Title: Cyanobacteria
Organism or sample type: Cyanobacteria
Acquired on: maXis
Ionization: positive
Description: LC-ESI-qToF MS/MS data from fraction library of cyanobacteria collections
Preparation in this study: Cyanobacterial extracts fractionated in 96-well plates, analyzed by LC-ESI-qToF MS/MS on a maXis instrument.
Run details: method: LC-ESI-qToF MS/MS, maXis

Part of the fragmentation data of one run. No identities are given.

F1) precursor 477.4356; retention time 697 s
# m/e	Abund
186.187	16.7
189.087	16.7
200.209	17.1
206.926	16.7
208.944	19.2
228.232	73.4
256.263	100.0
256.308	23.3
257.262	17.6
271.324	29.0
334.278	19.2
475.323	37.6
475.419	19.6
475.807	17.6

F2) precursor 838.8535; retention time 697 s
# m/e	Abund
164.920	10.4
226.952	100.0
430.915	10.7
466.532	12.2
566.896	23.3
583.255	10.3
634.870	10.0
700.855	9.5
702.863	21.4
703.867	8.4
770.853	9.8
774.625	8.5
835.446	9.5
835.586	9.4

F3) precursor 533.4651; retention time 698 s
# m/e	Abund
226.951	57.9
489.427	100.0

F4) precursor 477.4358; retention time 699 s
# m/e	Abund
177.159	23.4
218.885	22.9
226.245	25.4
256.267	100.0
257.268	37.8
260.759	23.9
326.335	26.4
366.960	24.9
399.033	26.9
451.687	22.4
474.306	21.9
475.256	24.4
475.321	51.8
477.442	57.7

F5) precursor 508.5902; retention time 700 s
# m/e	Abund
111.048	45.3
223.093	47.0
256.303	57.3
259.193	36.8
303.962	38.5
355.677	38.5
371.179	37.6
387.177	35.9
395.733	56.4
469.350	37.6
505.367	40.2
506.363	57.3
506.567	100.0
506.820	37.6

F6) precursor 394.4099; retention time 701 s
# m/e	Abund
128.104	45.8
130.159	38.3
156.136	43.0
158.964	37.4
198.185	40.2
226.211	56.1
226.952	100.0
269.252	38.3
282.278	40.2
284.294	41.1
354.213	48.6
357.144	51.4
370.819	38.3
392.239	41.1

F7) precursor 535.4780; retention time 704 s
# m/e	Abund
227.066	8.6
266.086	3.6
422.958	3.6
502.677	10.3
517.272	3.9
532.617	6.5
532.796	6.9
533.121	7.5
533.362	4.0
533.588	6.2
533.635	5.0
533.713	100.0
533.797	4.4
533.819	6.0

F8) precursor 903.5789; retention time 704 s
# m/e	Abund
159.043	34.9
227.061	100.0
363.096	48.1
466.756	28.9
537.482	53.2
555.505	44.9
609.544	34.0
627.543	34.0
631.564	34.4
635.173	76.6
825.937	43.6
833.038	31.7
885.986	70.2
886.988	51.9

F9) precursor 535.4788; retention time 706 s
# m/e	Abund
227.063	5.6
266.089	5.8
363.101	4.8
405.996	4.7
478.788	4.9
501.731	5.5
502.657	5.8
532.632	5.8
532.730	7.1
532.811	7.4
533.142	4.7
533.510	4.7
533.594	10.0
533.712	100.0

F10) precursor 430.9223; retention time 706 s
# m/e	Abund
159.043	11.4
161.174	6.7
184.972	5.4
223.284	5.4
227.061	100.0
244.067	6.7
245.088	5.7
245.169	5.9
253.004	6.7
295.086	5.7
361.227	6.6
363.106	9.6
395.298	5.4
428.483	6.1

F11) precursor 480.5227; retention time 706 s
# m/e	Abund
134.068	70.8
172.177	87.7
186.220	73.8
243.045	78.5
244.055	77.0
321.149	75.4
354.258	70.8
372.338	70.8
384.876	70.8
413.426	100.0
472.770	84.6
477.541	75.4
478.559	72.3
478.770	90.8

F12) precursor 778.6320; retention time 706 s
# m/e	Abund
227.060	79.5
494.814	47.2
687.841	65.9
688.857	57.4
689.865	52.8
744.982	44.9
760.980	100.0
761.983	60.2
762.986	74.4
774.958	65.3
775.248	51.7
775.971	59.7
776.905	50.0
776.970	70.5

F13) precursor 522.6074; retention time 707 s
# m/e	Abund
519.728	43.9
520.731	47.6
520.831	100.0

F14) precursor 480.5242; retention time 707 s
# m/e	Abund
108.018	65.7
147.183	50.0
159.036	78.6
227.065	65.7
290.145	55.7
293.310	50.0
323.267	64.3
447.292	57.2
461.703	57.2
477.675	82.9
478.234	54.3
478.573	71.4
478.701	100.0
478.756	98.6

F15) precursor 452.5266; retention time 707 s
# m/e	Abund
179.069	95.5
191.080	80.6
227.059	58.2
259.148	53.7
339.349	61.2
352.991	58.2
386.439	95.5
387.164	64.2
401.153	52.3
413.460	100.0
414.316	61.2
419.461	83.6
450.663	55.2

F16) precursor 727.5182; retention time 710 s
# m/e	Abund
159.001	45.5
243.230	40.5
325.087	40.5
431.011	38.8
454.302	52.9
535.591	100.0
641.625	95.0
685.601	76.9
686.606	52.0
706.671	37.2
723.668	49.6
724.789	73.5
725.688	47.1
725.764	71.1

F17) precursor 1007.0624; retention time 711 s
# m/e	Abund
159.004	2.2
227.006	10.7
228.015	2.8
354.917	2.1
363.014	2.4
444.417	2.1
446.543	2.3
494.685	100.0
495.687	41.4
496.691	13.5
499.021	8.7
513.615	2.3
535.596	3.4
536.599	3.2

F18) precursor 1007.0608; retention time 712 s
# m/e	Abund
226.952	9.3
294.935	2.2
362.931	2.7
430.916	2.5
446.903	2.1
494.499	2.3
494.565	100.0
495.568	48.9
496.570	7.3
497.573	3.0
498.899	9.5
535.470	14.1
536.471	7.9
838.818	2.6

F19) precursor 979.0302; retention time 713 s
# m/e	Abund
227.007	13.5
227.031	12.5
240.178	13.0
299.134	12.2
304.991	14.2
308.924	11.5
363.019	19.6
467.651	100.0
468.650	47.6
469.377	12.2
496.266	13.5
535.595	25.4
536.603	14.0
934.600	12.0

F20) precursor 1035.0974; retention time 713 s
# m/e	Abund
226.893	5.6
227.004	12.9
363.012	7.8
402.397	4.0
431.025	6.9
493.579	8.1
522.724	100.0
523.728	47.9
524.729	15.1
535.602	10.1
537.609	3.9
562.593	4.9
567.019	9.1
731.406	4.1

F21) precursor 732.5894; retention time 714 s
# m/e	Abund
227.007	53.8
236.206	49.8
237.217	38.6
263.188	30.3
431.028	49.8
456.476	67.0
474.494	100.0
475.497	46.2
494.472	66.5
641.624	26.7
687.610	59.0
688.614	37.1
728.688	79.7
729.715	47.8

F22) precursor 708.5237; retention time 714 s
# m/e	Abund
236.207	59.3
439.311	44.3
440.312	13.5
469.454	14.7
474.494	42.6
494.677	13.3
495.386	100.0
496.391	34.3
551.460	49.0
607.534	26.3
663.614	81.1
664.621	23.6
705.656	13.8
706.728	33.5

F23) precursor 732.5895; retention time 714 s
# m/e	Abund
227.008	48.4
236.207	83.8
263.189	55.7
363.023	58.8
431.021	79.6
456.478	57.8
474.496	81.7
494.466	83.3
495.471	43.2
687.606	71.3
688.613	100.0
728.707	67.7
729.644	53.6
729.709	89.5

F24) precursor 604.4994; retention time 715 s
# m/e	Abund
201.010	8.0
227.004	6.5
247.227	6.6
363.015	11.0
465.496	6.8
472.539	6.6
476.332	6.9
533.583	7.3
535.598	100.0
536.599	23.2
557.542	8.4
600.362	7.7
601.608	9.1
601.654	13.1

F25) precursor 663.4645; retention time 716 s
# m/e	Abund
226.950	16.4
362.931	13.1
383.143	18.2
430.920	13.5
439.202	51.4
440.208	15.9
495.266	99.9
496.274	17.8
497.281	13.1
551.327	28.9
552.335	17.5
607.397	20.8
661.459	27.2
663.456	100.0

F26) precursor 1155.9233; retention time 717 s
# m/e	Abund
158.969	5.1
226.954	13.1
430.921	5.5
489.881	4.1
493.460	22.1
494.464	11.0
494.567	100.0
495.570	34.8
496.583	13.9
497.579	4.5
498.907	6.6
685.436	29.2
686.439	30.2
687.444	5.6

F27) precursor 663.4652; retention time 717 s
# m/e	Abund
226.951	9.5
362.927	8.0
383.143	6.7
439.205	46.9
440.207	9.8
495.268	76.0
496.271	15.8
551.328	6.0
552.328	10.8
607.391	29.6
608.398	13.5
660.518	5.9
661.452	6.0
663.457	100.0

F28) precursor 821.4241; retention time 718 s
# m/e	Abund
144.104	5.4
160.070	5.4
161.107	13.0
163.127	5.8
227.952	9.6
362.932	14.5
389.267	5.4
447.927	6.3
563.338	5.9
685.435	100.0
686.438	38.1
687.441	17.0
695.485	6.3
754.561	5.9

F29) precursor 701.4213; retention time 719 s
# m/e	Abund
158.964	46.7
210.102	14.4
226.952	100.0
236.157	20.9
294.940	26.6
362.924	19.8
430.915	70.2
498.901	15.1
566.880	19.6
635.429	28.7
698.478	49.9
698.556	17.8
698.988	29.2
699.495	20.4

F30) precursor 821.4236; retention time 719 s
# m/e	Abund
129.116	8.7
161.114	7.1
233.176	8.0
379.928	6.8
492.125	7.3
534.461	6.9
551.330	7.1
685.433	100.0
686.442	47.7
687.442	11.1
737.619	7.5
750.506	11.5
818.637	7.8
819.614	7.5

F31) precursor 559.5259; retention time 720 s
# m/e	Abund
146.115	78.9
217.087	94.7
226.961	73.7
483.488	77.2
485.310	100.0
488.463	98.2
493.097	82.4
493.470	98.2
501.431	71.9
513.494	80.7
515.232	71.9
528.584	77.2
548.679	71.9
556.526	77.2

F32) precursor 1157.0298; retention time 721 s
# m/e	Abund
226.954	14.5
491.420	3.6
493.465	9.8
494.568	100.0
495.572	40.4
496.571	8.8
498.900	6.4
685.438	8.8
686.449	14.8
686.585	4.1
687.451	5.2
801.887	3.5
826.062	3.6
1154.796	3.5

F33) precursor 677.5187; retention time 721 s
# m/e	Abund
287.156	12.5
435.277	16.9
439.204	32.4
440.210	17.6
495.269	100.0
496.272	13.1
551.337	25.1
552.332	19.3
607.397	13.8
663.456	88.5
664.463	28.0
675.484	14.4
675.499	13.8
677.513	45.3

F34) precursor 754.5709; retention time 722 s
# m/e	Abund
158.967	18.4
389.268	10.4
460.404	11.2
667.490	67.8
668.497	43.0
680.526	27.9
681.528	12.1
682.534	10.6
685.438	51.0
686.450	48.5
687.448	12.4
711.390	10.9
752.604	15.6
754.566	100.0

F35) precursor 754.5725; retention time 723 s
# m/e	Abund
226.952	18.0
389.271	16.2
411.252	15.2
412.253	15.5
653.484	16.2
667.493	100.0
668.495	47.5
669.506	16.3
680.526	12.7
685.432	45.3
686.439	18.5
736.591	13.0
750.552	12.7
752.606	24.5

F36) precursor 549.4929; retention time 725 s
# m/e	Abund
175.923	6.5
189.024	8.0
256.263	10.6
282.312	6.0
283.035	6.5
459.267	6.9
492.534	6.9
502.803	7.6
504.263	6.0
542.889	6.0
547.437	6.1
547.451	6.0
547.507	7.4
549.485	100.0

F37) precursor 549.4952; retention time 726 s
# m/e	Abund
244.125	42.9
256.265	50.4
289.194	40.3
298.245	40.3
298.307	47.9
299.350	49.6
393.173	39.5
504.190	41.2
515.559	42.0
527.973	45.4
540.169	37.8
546.455	40.3
547.440	54.6
547.507	100.0

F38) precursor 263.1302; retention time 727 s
# m/e	Abund
62.072	8.7
163.118	9.1
176.790	8.1
221.066	7.0
242.865	5.4
261.130	100.0

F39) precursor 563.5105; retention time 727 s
# m/e	Abund
158.965	33.3
226.951	90.2
227.954	15.4
294.940	22.9
362.924	100.0
430.913	84.2
431.924	15.0
493.452	19.4
560.354	24.1
560.519	37.8
561.320	16.2
561.397	34.4
561.437	15.6
561.485	36.8

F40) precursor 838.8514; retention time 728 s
# m/e	Abund
158.966	11.1
173.078	11.8
177.139	11.6
226.952	100.0
294.942	15.5
329.022	10.7
362.927	25.0
430.910	14.8
499.421	11.1
566.890	35.2
581.237	14.1
702.856	24.8
703.860	14.6
813.441	12.5

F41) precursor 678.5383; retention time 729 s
# m/e	Abund
226.948	19.2
363.256	11.7
466.534	12.7
495.565	14.0
552.339	11.7
590.464	11.3
591.459	56.4
592.461	18.5
604.491	16.9
663.457	16.3
675.496	13.1
675.587	10.9
676.531	21.4
678.528	100.0

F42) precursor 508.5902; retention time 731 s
# m/e	Abund
170.193	18.7
256.301	78.9
257.267	19.5
258.277	20.7
264.137	18.3
270.310	25.7
284.333	18.7
371.159	29.0
466.392	18.7
468.362	19.1
505.455	100.0
506.227	18.7
506.457	65.1
506.562	43.1

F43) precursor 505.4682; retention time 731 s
# m/e	Abund
161.111	60.6
226.958	57.9
256.266	55.3
256.295	76.4
285.346	60.6
371.163	100.0
436.069	56.6
471.243	60.6
488.238	65.8
502.339	72.4
502.502	60.6
503.285	97.4
503.416	59.2
503.496	81.6

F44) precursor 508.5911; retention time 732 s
# m/e	Abund
127.086	33.8
162.044	40.1
193.161	34.5
226.947	88.0
232.905	31.0
256.298	100.0
257.292	31.0
371.163	50.0
378.891	32.4
422.229	33.8
437.231	36.6
505.469	56.3
506.458	53.5
506.565	60.6

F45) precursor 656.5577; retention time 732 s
# m/e	Abund
158.975	9.1
236.149	85.0
237.149	16.2
428.336	42.4
430.344	10.9
430.929	8.2
446.347	100.0
447.345	15.9
448.356	12.3
498.250	7.8
653.445	10.9
653.536	13.9
654.425	9.3
654.594	7.6

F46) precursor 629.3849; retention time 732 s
# m/e	Abund
158.961	93.3
161.126	48.9
226.951	100.0
252.877	54.4
312.299	47.8
454.142	56.7
466.549	51.1
481.737	60.0
496.934	53.3
564.474	51.1
593.922	52.2
625.655	74.4
627.376	51.1
627.451	53.3

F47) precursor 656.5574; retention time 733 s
# m/e	Abund
131.068	10.9
162.112	13.0
236.150	75.5
237.154	11.2
428.338	31.0
429.334	14.6
446.347	100.0
447.350	42.0
448.352	7.3
494.565	6.7
608.394	7.5
653.449	13.4
653.517	11.2
654.540	9.8

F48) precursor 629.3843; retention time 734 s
# m/e	Abund
142.940	63.9
158.965	75.0
190.087	57.0
213.004	72.3
215.159	65.3
226.948	100.0
320.220	61.1
362.937	65.3
382.869	59.7
504.245	59.7
561.261	57.0
586.975	62.5
626.628	83.3
627.625	73.6

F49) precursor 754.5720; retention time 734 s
# m/e	Abund
90.979	17.6
146.120	25.5
150.130	24.1
236.150	23.3
369.301	20.9
651.490	20.6
667.490	93.5
668.491	40.9
685.428	19.0
711.375	32.3
712.387	26.3
751.686	19.8
752.596	24.1
754.561	100.0

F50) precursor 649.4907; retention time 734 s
# m/e	Abund
66.969	26.4
166.118	24.9
204.107	41.5
226.951	25.4
243.949	26.4
273.093	25.4
282.319	45.1
319.227	30.6
349.268	25.4
430.910	41.5
446.899	26.4
468.353	46.1
469.363	36.3
647.430	100.0

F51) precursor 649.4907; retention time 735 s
# m/e	Abund
204.111	30.2
226.950	39.0
243.935	17.4
379.910	30.2
430.907	20.7
468.353	44.9
508.576	16.7
607.399	21.6
629.098	18.4
646.497	23.6
646.594	32.2
647.438	100.0
647.494	27.9
647.935	24.3

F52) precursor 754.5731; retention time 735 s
# m/e	Abund
170.027	26.5
214.153	24.2
226.955	31.9
474.379	38.6
667.485	100.0
668.494	43.9
680.520	60.1
681.515	33.2
686.432	30.1
711.352	24.2
750.505	26.0
751.501	41.3
752.494	25.1
752.609	31.9

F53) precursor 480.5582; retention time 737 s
# m/e	Abund
135.986	41.9
143.087	36.7
146.134	37.8
226.950	32.7
251.141	37.8
345.204	35.7
371.160	49.0
415.011	49.0
419.332	48.0
474.116	42.9
477.491	100.0
478.316	44.9
478.472	41.9
478.540	40.8

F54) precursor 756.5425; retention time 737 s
# m/e	Abund
226.952	61.9
499.377	24.8
624.861	23.0
648.491	24.3
667.492	100.0
668.493	77.0
669.500	31.0
686.597	23.9
726.542	23.5
736.597	38.1
737.616	36.3
753.590	42.5
754.553	92.9
754.681	24.8

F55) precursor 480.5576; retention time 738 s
# m/e	Abund
287.351	60.5
337.167	60.5
367.231	49.3
411.184	66.2
441.372	50.7
477.403	64.8
477.468	100.0
477.569	71.8
478.432	49.3
478.475	47.9

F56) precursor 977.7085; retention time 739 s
# m/e	Abund
158.992	27.6
195.147	18.5
226.985	100.0
262.926	27.6
362.983	48.7
410.301	18.9
430.977	30.9
537.585	20.7
566.976	32.0
673.335	18.9
702.971	57.8
770.965	21.8
838.617	20.7
915.747	28.4

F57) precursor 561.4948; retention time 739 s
# m/e	Abund
95.102	29.4
109.121	23.8
192.167	20.8
226.986	23.4
238.182	21.7
287.736	22.1
291.230	23.4
491.522	28.5
514.575	25.5
558.569	25.1
558.640	70.7
559.464	50.2
559.598	100.0
559.935	23.4

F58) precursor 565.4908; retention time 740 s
# m/e	Abund
159.014	56.8
227.022	100.0
295.033	29.3
363.039	84.9
364.049	13.7
431.045	37.4
437.433	9.1
466.670	14.5
522.779	9.1
548.519	11.1
562.668	12.5
563.543	9.5
563.574	16.8
563.672	44.9

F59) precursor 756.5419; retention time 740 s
# m/e	Abund
160.153	24.2
227.025	67.0
431.041	23.8
653.712	23.8
667.701	100.0
668.701	49.2
675.712	23.4
680.716	31.5
681.735	23.8
686.657	26.6
752.833	24.2
753.790	35.9
753.829	23.0
754.793	100.0

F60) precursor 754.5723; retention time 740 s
# m/e	Abund
207.154	18.3
227.023	41.3
411.383	20.2
501.546	16.7
667.694	100.0
668.703	25.0
675.708	21.5
685.642	26.6
709.602	17.6
712.602	19.5
735.715	17.0
751.758	20.8
751.934	16.7
752.839	18.0

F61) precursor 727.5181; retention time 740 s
# m/e	Abund
295.042	3.7
363.036	3.6
474.528	7.2
476.513	3.7
641.680	7.7
657.558	4.7
685.651	100.0
685.759	5.1
686.654	63.1
687.658	21.8
688.648	3.8
723.824	4.9
725.773	3.6
725.858	4.3

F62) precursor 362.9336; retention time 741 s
# m/e	Abund
90.991	8.9
145.871	4.3
149.058	4.2
158.990	68.7
226.988	100.0
227.985	4.6
249.008	5.0
263.174	5.8
296.917	4.2
339.132	3.8
360.296	4.2
361.215	3.9
361.253	8.1
361.299	16.4

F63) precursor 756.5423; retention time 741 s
# m/e	Abund
182.003	17.8
226.987	27.6
286.189	16.7
352.960	16.7
440.367	16.0
474.516	16.0
667.600	65.2
668.596	42.7
675.578	19.5
680.622	20.5
753.714	19.8
754.057	18.4
754.682	100.0
754.742	24.2

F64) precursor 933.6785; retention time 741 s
# m/e	Abund
226.985	100.0
249.187	21.0
302.297	19.8
311.056	21.0
311.347	35.9
413.335	20.2
479.325	27.4
575.288	20.2
714.545	21.8
728.955	21.0
740.651	21.0
867.640	21.0
868.646	21.4
931.804	29.8

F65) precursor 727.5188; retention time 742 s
# m/e	Abund
187.200	3.1
300.946	3.1
494.428	3.9
575.542	4.0
593.033	3.1
593.930	3.3
685.542	100.0
686.547	53.7
687.549	20.1
688.554	5.1
704.557	4.5
706.937	3.0
723.610	3.2
723.701	4.5

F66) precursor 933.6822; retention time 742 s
# m/e	Abund
190.130	31.4
216.921	28.2
226.947	95.8
262.887	30.3
357.151	28.2
362.931	100.0
430.911	36.7
437.195	31.4
494.564	32.5
498.910	48.9
583.252	38.8
755.155	28.2
867.495	35.1
932.137	30.8

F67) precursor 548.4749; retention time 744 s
# m/e	Abund
142.938	45.7
199.091	51.1
221.161	48.9
232.092	53.2
239.256	47.9
243.945	44.7
411.115	56.4
430.922	45.7
481.254	100.0
518.342	46.8
545.397	53.2
545.498	53.2
545.558	64.9
546.487	58.5

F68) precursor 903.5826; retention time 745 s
# m/e	Abund
158.964	26.4
226.951	100.0
294.941	13.7
516.251	12.3
523.611	13.7
538.259	12.1
566.885	25.4
626.268	12.7
627.237	14.3
634.868	23.5
702.864	22.9
770.840	17.7
771.852	11.7
838.484	12.7

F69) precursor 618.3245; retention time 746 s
# m/e	Abund
191.144	11.1
299.024	11.5
315.058	69.8
316.064	17.3
317.055	39.1
333.068	73.5
335.067	34.3
521.224	71.8
522.228	22.0
523.224	31.3
524.225	11.2
577.288	100.0
578.290	32.9
579.286	22.3

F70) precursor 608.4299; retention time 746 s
# m/e	Abund
200.952	47.7
282.319	100.0
283.318	49.7
336.931	35.5
472.965	36.8
521.584	36.1
525.030	39.4
541.347	33.5
576.888	66.5
605.577	40.6
606.478	37.4
606.541	41.9
606.621	44.5
606.890	37.4

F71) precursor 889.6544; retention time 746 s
# m/e	Abund
80.073	57.3
147.076	58.4
158.967	51.7
216.938	74.1
226.953	67.4
362.922	55.0
430.907	68.5
463.894	52.8
488.876	52.8
495.582	56.2
609.278	82.0
830.595	51.7
886.777	55.0
887.573	100.0

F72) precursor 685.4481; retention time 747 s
# m/e	Abund
226.951	13.5
236.147	19.8
253.061	5.3
446.343	25.8
447.344	13.9
472.361	6.6
473.363	8.3
567.437	5.3
619.468	6.8
654.503	7.1
656.507	7.0
682.557	100.0
683.430	27.3
683.560	80.0

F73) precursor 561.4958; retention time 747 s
# m/e	Abund
135.050	42.5
142.939	75.4
213.038	39.6
222.984	39.6
287.983	45.3
335.339	57.5
338.338	40.6
363.782	44.3
449.421	40.6
451.435	42.5
504.447	83.0
558.559	59.4
559.368	93.4
559.514	100.0

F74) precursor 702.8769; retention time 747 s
# m/e	Abund
158.963	36.1
226.950	100.0
294.929	14.9
341.283	14.3
362.926	26.0
430.910	47.9
431.920	11.1
494.556	10.5
566.885	25.6
617.468	43.9
618.482	25.4
630.505	13.2
638.025	11.8
700.514	13.1

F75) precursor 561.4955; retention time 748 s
# m/e	Abund
135.053	39.3
307.319	41.0
310.309	42.6
324.669	39.3
332.348	38.5
503.432	63.9
513.476	59.0
523.399	41.0
532.746	47.5
542.515	45.1
558.555	81.1
559.388	82.8
559.438	59.0
559.520	100.0

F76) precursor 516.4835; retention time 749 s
# m/e	Abund
122.974	5.1
179.177	5.7
196.093	5.3
221.854	5.8
226.950	7.1
244.932	5.1
266.253	6.2
311.927	5.3
353.035	5.7
433.049	5.2
480.041	5.3
513.304	5.2
514.534	7.0
516.477	100.0

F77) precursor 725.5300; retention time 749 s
# m/e	Abund
226.956	9.6
362.928	4.0
367.286	3.7
549.486	5.1
550.492	5.2
641.472	4.5
685.436	100.0
685.520	5.3
686.440	43.8
687.446	6.4
688.439	4.2
722.470	4.4
723.462	6.1
723.599	6.2

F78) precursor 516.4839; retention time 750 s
# m/e	Abund
208.884	2.4
226.953	5.2
235.128	2.2
242.934	2.9
243.946	3.7
294.958	2.2
362.932	3.5
460.478	2.3
482.296	2.3
512.180	2.3
512.603	2.1
514.500	2.2
514.535	3.6
516.478	100.0

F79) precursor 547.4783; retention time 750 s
# m/e	Abund
111.103	3.1
114.102	3.4
188.984	3.0
226.951	3.2
243.183	3.0
348.991	2.7
436.466	2.7
469.325	2.9
481.252	4.4
511.329	3.1
544.544	3.5
545.371	6.2
545.669	2.7
547.472	100.0

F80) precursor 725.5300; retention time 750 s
# m/e	Abund
226.955	12.3
228.960	5.2
336.940	5.2
549.491	5.8
549.539	5.6
550.484	5.5
657.370	7.8
681.058	5.3
685.438	100.0
686.440	50.0
686.757	5.7
687.438	19.5
723.601	5.4
725.521	39.2
